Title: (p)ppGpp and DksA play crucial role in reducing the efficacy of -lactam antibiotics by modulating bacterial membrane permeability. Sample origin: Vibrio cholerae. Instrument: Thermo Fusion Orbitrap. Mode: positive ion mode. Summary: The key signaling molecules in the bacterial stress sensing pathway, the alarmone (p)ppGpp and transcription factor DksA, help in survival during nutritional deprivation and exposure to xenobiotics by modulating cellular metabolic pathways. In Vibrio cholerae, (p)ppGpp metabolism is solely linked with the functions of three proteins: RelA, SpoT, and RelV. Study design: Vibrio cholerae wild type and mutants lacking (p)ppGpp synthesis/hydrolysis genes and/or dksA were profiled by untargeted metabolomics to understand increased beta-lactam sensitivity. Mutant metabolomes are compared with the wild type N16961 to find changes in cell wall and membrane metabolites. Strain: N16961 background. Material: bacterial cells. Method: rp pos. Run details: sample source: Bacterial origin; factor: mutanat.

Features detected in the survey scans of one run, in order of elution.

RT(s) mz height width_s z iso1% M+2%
575 213.1097 1.3e5 37 1 11 -
575 201.1250 6.9e4 5 - - -
575 429.2442 6.1e4 5 - - -
575 185.1149 5.6e4 72 - - -
575 407.3017 4.7e4 11 - - -
577 304.2999 3.1e6 7 - - -
577 244.2635 8.2e4 9 - - -
577 170.0964 5.8e4 7 - - -
580 415.2117 6.0e6 7 1 26 3
580 437.1936 5.9e6 7 1 27 4
580 432.2383 5.8e6 7 1 27 4
580 846.4423 2.8e6 7 1 53 -
580 851.3973 1.8e6 7 1 54 -
580 149.0962 1.1e6 7 - - -
580 576.2803 5.8e5 7 1 34 6
580 460.2694 3.9e5 7 1 29 -
580 494.2537 3.8e5 7 1 31 -
580 249.1849 2.5e5 7 - - -
580 453.1674 1.9e5 7 1 26 -
580 488.3007 1.4e5 7 - - -
580 502.2799 1.3e5 7 1 29 -
580 119.0856 1.2e5 7 - - -
580 135.0805 8.4e4 9 - - -
580 548.2854 7.4e4 7 - - -
580 528.2956 6.7e4 7 - - -
580 504.2593 5.1e4 9 - - -
582 195.1016 1.2e5 7 - - -
584 239.1617 1.7e5 14 1 11 -
584 233.1537 1.2e5 7 - - -
586 302.3055 2.8e7 7 1 19 -
586 369.3112 4.2e5 7 1 24 -
586 293.1748 1.7e5 7 - - -
586 315.1566 1.2e5 7 - - -
586 760.4863 5.8e4 25 - - -
586 244.2272 5.4e4 7 - - -
588 256.3000 8.0e4 7 - - -
588 228.1959 7.5e4 7 - - -
588 251.1262 5.8e4 7 - - -
588 286.2742 5.7e4 7 - - -
588 440.2409 4.7e4 7 - - -
589 258.2793 6.1e6 7 - - -
589 392.2545 5.1e5 7 - - -
589 414.2365 4.7e5 5 - - -
589 179.1431 2.2e5 9 1 16 -
589 215.1254 5.4e4 80 - - -
591 343.2957 1.7e6 7 1 21 -
591 846.4422 4.1e5 7 1 54 -
591 851.3976 3.5e5 7 1 55 18
593 243.1355 9.0e4 11 - - -
593 221.1537 5.9e4 32 - - -
595 316.3211 7.7e5 5 1 21 -
595 199.1693 5.4e5 9 1 12 -
595 738.5044 5.3e5 30 1 42 -
595 221.1512 4.4e5 5 - - -
595 377.7384 1.7e5 42 2 44 -
595 261.1461 1.7e5 5 - - -
595 181.1587 1.7e5 7 - - -
595 74.0966 1.0e5 92 - - -
595 385.7246 8.1e4 41 2 41 -
595 101.0033 7.2e4 67 - - -
596 332.3313 1.4e6 5 1 24 -
596 203.1431 4.0e5 9 1 16 -
596 225.1250 1.3e5 9 1 16 -
596 369.7497 7.8e4 32 2 51 -
596 287.2006 6.5e4 12 - - -
596 265.1774 6.4e4 9 - - -
598 251.1643 1.5e5 7 - - -
598 296.2221 1.4e5 9 - - -
598 215.1406 1.2e5 12 - - -
598 272.2948 9.7e4 7 - - -
600 299.1616 5.8e4 11 - - -
602 235.1693 5.7e5 7 1 16 -
602 193.1587 3.6e5 12 1 13 -
602 277.1799 3.3e5 7 - - -
602 442.2565 2.9e5 7 1 18 -
602 354.3367 1.4e5 7 - - -
602 326.3783 1.4e5 5 - - -
602 318.2404 7.4e4 7 - - -
602 770.5026 5.9e4 48 - - -
603 716.5229 6.3e6 37 1 43 -
603 278.2479 1.8e5 7 - - -
603 747.5169 1.4e5 48 - - -
603 634.4442 9.0e4 25 1 36 -
603 678.5072 4.6e4 46 1 55 -
605 330.3368 5.9e7 7 1 21 -
605 374.3631 4.8e6 7 - - -
605 706.5018 1.9e5 27 - - -
605 424.2459 1.6e5 12 1 25 -
605 249.1850 1.3e5 7 - - -
605 219.1744 4.6e4 28 - - -
607 740.5209 2.5e5 30 1 43 12
607 300.3261 2.0e5 5 - - -
607 337.2349 8.0e4 12 1 25 -
609 286.3105 6.0e6 7 - - -
609 200.2009 5.3e5 7 - - -
609 284.3312 1.5e5 7 1 20 -
609 769.4991 1.3e5 48 - - -
609 269.2112 6.7e4 9 - - -
609 291.1943 4.7e4 14 1 26 -
610 550.4465 4.9e5 7 - - -
610 298.2741 3.1e5 7 - - -
610 242.2842 2.6e5 5 - - -
610 298.3105 1.6e5 11 1 21 -
610 771.5155 8.5e4 50 1 41 -
610 270.3155 7.6e4 7 - - -
610 256.2999 6.3e4 5 - - -
610 191.1430 5.9e4 9 - - -
612 356.3525 6.4e6 7 1 24 3
612 304.2999 4.4e5 9 1 20 -
612 400.3786 3.9e5 7 1 23 -
612 311.1264 2.3e5 9 - - -
612 267.1720 2.1e5 7 - - -
612 575.5034 1.9e5 53 1 41 -
612 764.5435 1.3e5 35 1 46 -
612 468.2722 8.0e4 7 - - -
612 707.5053 7.3e4 27 - - -
612 748.5208 5.8e4 48 - - -
612 978.6444 5.6e4 7 1 48 -
612 402.3579 5.5e4 5 - - -
612 385.1343 5.4e4 7 - - -
614 344.3162 5.3e6 5 1 21 2
614 279.1592 1.6e6 7 1 17 -
614 301.1411 1.4e6 7 1 17 -
614 738.5279 2.7e5 35 1 45 -
614 149.0234 2.2e5 7 - - -
614 205.0860 1.6e5 9 - - -
614 79.0214 1.4e5 347 - - -
614 388.3422 1.3e5 12 - - -
614 577.5195 1.3e5 51 1 46 -
614 74.0966 1.2e5 119 - - -
614 712.5122 9.8e4 34 1 40 -
614 337.1357 8.8e4 7 - - -
614 766.5591 7.6e4 25 1 46 -
614 324.2170 6.5e4 7 - - -
614 163.0390 5.1e4 7 - - -
616 312.3262 5.5e5 7 1 22 -
618 371.3269 6.0e5 7 1 22 -
618 272.2221 1.5e5 7 - - -
618 271.2268 7.2e4 14 1 16 -
618 293.2085 7.0e4 9 - - -
618 307.2269 7.0e4 7 - - -
618 749.5335 6.4e4 44 - - -
619 321.1496 8.6e4 11 1 20 -
619 343.1314 6.1e4 11 - - -
619 551.4939 5.2e4 46 - - -
621 271.1693 1.7e5 5 - - -
621 663.4539 9.7e4 37 1 45 20
621 228.1958 5.0e4 9 - - -
623 426.2617 2.5e6 5 1 21 2
623 523.4721 3.3e5 69 1 38 7
623 448.2436 1.4e5 5 1 18 -
623 378.7465 9.0e4 48 2 50 -
625 358.3682 2.7e7 5 1 23 3
625 718.5384 3.7e6 44 1 42 10
625 402.3944 2.8e6 5 1 24 -
625 744.5535 1.1e6 41 1 48 11
625 743.4833 3.8e5 48 1 43 11
625 721.5013 3.4e5 41 1 43 -
625 386.3265 1.7e5 5 - - -
625 717.4680 1.7e5 48 1 42 -
625 680.4863 1.4e5 14 1 36 9
625 695.4858 1.0e5 44 - - -
625 285.2425 1.0e5 9 1 19 -
625 730.5381 8.9e4 34 1 39 -
625 766.5357 5.9e4 21 1 50 -
626 549.4878 6.9e5 50 1 38 -
626 712.4890 3.7e5 28 1 43 7
626 328.3574 1.3e5 7 - - -
626 356.3525 1.3e5 7 - - -
626 221.1900 6.5e4 7 - - -
626 372.7168 5.4e4 30 2 48 -
628 314.3418 1.5e6 5 1 22 -
628 692.5131 5.5e5 32 1 12 -
628 472.3633 3.0e5 7 - - -
628 315.1567 1.3e5 7 1 17 -
628 293.1748 1.2e5 7 - - -
628 356.7420 7.4e4 32 2 55 -
628 466.5347 6.4e4 20 1 42 -
628 704.4861 5.9e4 16 1 54 -
630 205.1587 5.1e5 7 1 14 -
630 123.0805 1.1e5 7 - - -
630 649.5515 5.4e4 18 1 43 -
632 452.2774 8.0e6 14 1 23 3
632 270.3156 4.6e5 5 - - -
632 474.2592 3.9e5 5 1 23 -
632 364.7306 1.6e5 32 2 44 -
632 298.3469 1.5e5 7 1 22 -
632 245.6158 6.1e4 7 - - -
632 284.3313 5.4e4 7 - - -
634 384.3473 2.1e6 11 1 25 3
634 338.3418 6.9e5 11 1 24 3
634 406.3293 5.4e5 11 1 23 3
634 416.3736 1.1e5 12 1 25 -
634 545.4162 6.8e4 9 1 29 -
634 429.4051 5.0e4 11 1 30 -
634 281.2476 4.9e4 9 - - -
635 690.5071 7.4e6 34 1 41 -
635 372.3474 4.1e6 11 1 24 -
635 486.3789 2.2e5 5 - - -
635 311.2581 2.0e5 11 1 20 -
637 309.2036 2.3e5 7 1 16 -
637 355.2149 1.8e5 9 - - -
637 483.2718 1.5e5 7 1 25 -
637 335.1652 1.2e5 11 1 19 -
637 505.2536 9.5e4 7 - - -
637 465.2611 8.8e4 7 - - -
637 676.4918 7.1e4 28 - - -
637 377.1968 6.4e4 5 - - -
637 287.2217 6.0e4 9 - - -
637 357.1471 5.9e4 11 - - -
637 304.2483 5.4e4 7 - - -
641 293.2086 1.3e5 7 - - -
641 284.2948 7.2e4 7 - - -
641 344.3160 5.6e4 11 - - -
642 259.2057 1.1e5 7 - - -
642 272.2584 6.9e4 9 - - -
642 421.2231 5.9e4 9 - - -
644 319.2843 9.2e4 9 1 21 -
646 399.3581 2.4e5 5 1 23 -
646 710.4728 1.3e5 16 1 38 -
646 228.2322 7.8e4 9 - - -
646 440.2770 5.0e4 9 - - -
648 688.4913 3.9e6 18 1 42 -
648 364.2611 3.5e5 7 1 19 -
648 299.2581 9.1e4 9 - - -
648 363.7228 6.5e4 18 2 40 -
648 321.2399 6.0e4 11 - - -
648 465.2494 5.9e4 7 - - -
648 371.2581 5.5e4 7 - - -
648 303.2319 4.8e4 11 - - -
650 686.4729 5.9e5 25 1 38 -
650 283.2632 8.5e4 11 1 23 -
651 456.4412 6.9e5 7 1 28 4
651 359.7471 1.0e5 25 2 46 -
653 664.4915 2.1e7 21 1 39 9
653 351.7228 3.6e5 23 2 40 -
653 359.7089 6.0e4 21 2 45 -
653 307.2270 5.1e4 7 - - -
655 454.2930 1.1e6 7 1 23 -
655 558.4369 9.6e4 7 - - -
655 590.4262 8.3e4 9 - - -
655 634.4532 8.3e4 7 1 35 -
655 683.4647 8.1e4 18 2 84 -
655 546.4002 7.9e4 7 1 38 -
655 507.3293 6.9e4 7 - - -
655 551.3554 6.4e4 9 - - -
655 595.3824 6.4e4 7 1 30 -
655 502.3739 6.3e4 7 - - -
655 678.4794 6.2e4 7 1 30 -
655 639.4084 5.4e4 7 - - -
655 463.3031 5.2e4 9 1 32 -
657 325.2350 6.5e5 7 - - -
657 285.2424 6.5e4 7 - - -
657 261.2213 5.8e4 29 - - -
658 662.4760 1.6e6 14 1 36 -
658 692.5217 4.5e5 25 1 43 -
658 349.1809 7.0e4 11 1 22 -
658 702.5078 4.6e4 23 1 43 -
660 428.3371 9.8e4 7 - - -
660 385.2926 5.4e4 7 1 20 -
660 310.3105 5.0e4 7 - - -
662 512.4158 1.9e5 7 1 28 -
662 468.3895 1.7e5 7 1 26 -
662 473.3449 1.7e5 7 1 24 -
662 556.4419 1.6e5 9 1 29 -
662 496.3398 1.5e5 9 1 24 -
662 429.3188 1.4e5 9 1 21 -
662 517.3711 1.3e5 9 1 29 -
662 600.4682 1.3e5 9 1 32 -
662 336.3262 1.3e5 9 - - -
662 561.3973 1.2e5 9 1 32 -
662 605.4233 9.7e4 9 1 31 -
662 644.4945 8.9e4 9 1 34 -
662 424.3633 8.6e4 12 1 21 -
662 451.3633 7.0e4 7 - - -
662 495.3892 6.5e4 7 - - -
662 649.4501 5.9e4 9 1 33 -
664 454.2930 2.4e7 7 1 23 4
664 480.3086 8.8e5 7 1 25 -
664 476.2748 8.5e5 9 1 23 -
664 436.2824 2.6e5 5 1 20 -
664 246.6236 1.3e5 7 - - -
664 313.2737 9.3e4 9 1 22 -
666 381.2976 1.5e5 7 1 25 -
667 338.3419 6.0e6 9 1 24 3
667 360.3238 6.0e5 9 1 23 -
667 547.4721 1.3e5 20 1 40 -
667 640.6240 9.7e4 20 1 42 -
667 416.3559 9.2e4 9 1 24 -
667 720.5531 7.8e4 20 1 61 17
667 741.4675 4.9e4 18 1 42 -
669 284.2949 5.6e5 16 1 18 -
669 537.3948 3.0e5 18 1 33 5
669 532.4395 2.9e5 23 1 34 5
669 515.4129 2.4e5 23 1 33 5
669 736.5117 4.6e4 18 - - -
671 280.2636 6.6e4 5 - - -
673 480.3088 1.1e7 7 1 26 4
673 484.4725 1.5e6 9 1 32 5
673 502.2905 3.9e5 7 1 24 -
673 259.6314 1.1e5 5 - - -
673 604.3817 5.9e4 11 - - -
674 636.4599 6.1e5 16 1 36 8
674 344.3160 5.3e5 7 1 21 -
674 660.4598 2.3e5 13 1 40 -
674 366.2979 7.2e4 7 - - -
676 339.2506 6.8e4 11 - - -
678 596.5979 4.7e6 18 1 42 9
678 485.2874 3.2e5 7 1 21 -
678 467.2768 2.6e5 7 1 23 -
678 507.2695 1.4e5 7 1 22 -
678 372.7168 7.2e4 25 2 42 -
678 449.2663 6.8e4 7 - - -
678 748.5117 6.3e4 21 1 41 -
678 676.4927 5.2e4 23 1 44 -
678 393.2402 4.9e4 7 - - -
680 570.4577 1.9e5 12 1 28 -
680 614.4841 1.3e5 11 1 32 -
680 619.4390 8.3e4 12 1 32 -
680 658.5107 7.8e4 11 1 28 -
680 612.5928 6.9e4 14 1 43 -
680 409.3289 5.6e4 9 - - -
682 690.5072 2.1e7 21 1 41 10
682 526.4315 2.2e5 12 1 28 4
682 443.3344 2.1e5 9 1 23 -
682 300.2898 2.1e5 5 - - -
682 487.3606 2.0e5 9 1 24 -
682 482.4052 2.0e5 9 1 29 -
682 356.7419 1.6e5 27 2 48 -
682 531.3869 1.5e5 12 1 33 -
682 438.3790 1.3e5 9 1 28 -
682 575.4130 1.3e5 12 1 30 -
682 427.3895 1.0e5 5 - - -
682 399.3082 9.4e4 11 1 24 -
682 465.3787 9.2e4 11 1 25 -
682 509.4049 7.5e4 9 1 28 -
682 553.4310 6.3e4 11 1 29 -
682 421.3525 6.3e4 9 1 26 -
682 377.3262 6.0e4 9 - - -
682 394.3528 5.7e4 9 1 23 -
683 712.4886 6.1e5 25 1 39 9
683 364.7307 5.2e5 25 2 43 -
683 709.4801 1.4e5 18 2 81 -
685 356.3524 1.2e5 7 1 26 -
687 256.2636 4.0e5 7 1 18 -
687 670.4679 1.6e5 11 1 46 9
689 568.5665 2.6e6 16 1 40 8
689 353.2663 2.0e6 7 1 21 -
689 313.2738 1.3e6 7 1 20 -
689 662.4757 1.1e6 16 1 38 4
689 624.6290 8.2e5 30 1 43 10
689 625.5515 5.4e5 12 1 40 10
689 427.3031 4.9e5 7 1 24 -
689 331.2844 4.1e5 7 1 20 -
689 387.3106 2.4e5 7 1 24 -
689 415.2368 2.2e5 5 - - -
689 422.3478 1.4e5 7 - - -
689 704.5227 1.3e5 41 1 47 8
689 529.8692 1.1e5 5 2 60 -
689 399.2593 8.6e4 5 - - -
689 405.3212 8.2e4 7 - - -
689 675.4230 6.2e4 9 1 40 -
690 494.3241 2.5e5 7 1 26 -
690 511.3032 1.8e5 9 1 31 -
690 493.2926 1.3e5 9 1 25 -
690 533.2850 8.8e4 9 - - -
690 732.5169 5.1e4 16 1 36 -
692 259.2057 1.4e5 16 1 18 -
692 336.3261 6.8e4 7 - - -
694 378.7467 1.0e5 14 2 49 -
694 369.7497 7.3e4 11 2 54 -
696 377.7385 3.5e5 11 - - -
696 101.0962 1.6e5 78 - - -
696 740.5206 1.3e5 16 1 45 -
696 722.4878 7.5e4 9 2 86 -
696 764.5437 7.5e4 28 1 51 -
696 735.9972 4.9e4 7 - - -
698 718.5383 2.8e6 30 1 38 9
698 339.1844 3.8e5 7 - - -
698 228.2323 1.3e5 7 - - -
698 769.4991 1.2e5 28 1 48 -
698 522.5973 8.9e4 19 1 45 12
698 309.1512 7.8e4 5 - - -
698 663.4543 7.1e4 21 1 43 -
698 685.4355 5.6e4 14 1 49 -
699 623.4559 6.2e4 5 - - -
701 348.3111 5.6e6 9 1 20 2
701 313.2739 3.6e6 9 1 19 2
701 350.2580 1.9e5 7 2 43 -
701 695.0072 1.4e5 7 2 64 -
701 271.2632 7.0e4 9 - - -
701 351.5091 5.8e4 5 - - -
701 355.0370 5.6e4 5 - - -
701 353.3497 5.1e4 7 - - -
703 353.2664 3.7e7 9 1 20 2
703 716.5228 1.4e7 18 1 44 -
703 331.2845 9.6e6 9 1 21 2
703 683.5435 8.9e6 7 1 42 9
703 415.2368 2.2e6 11 1 21 2
703 515.3964 2.0e6 7 2 58 -
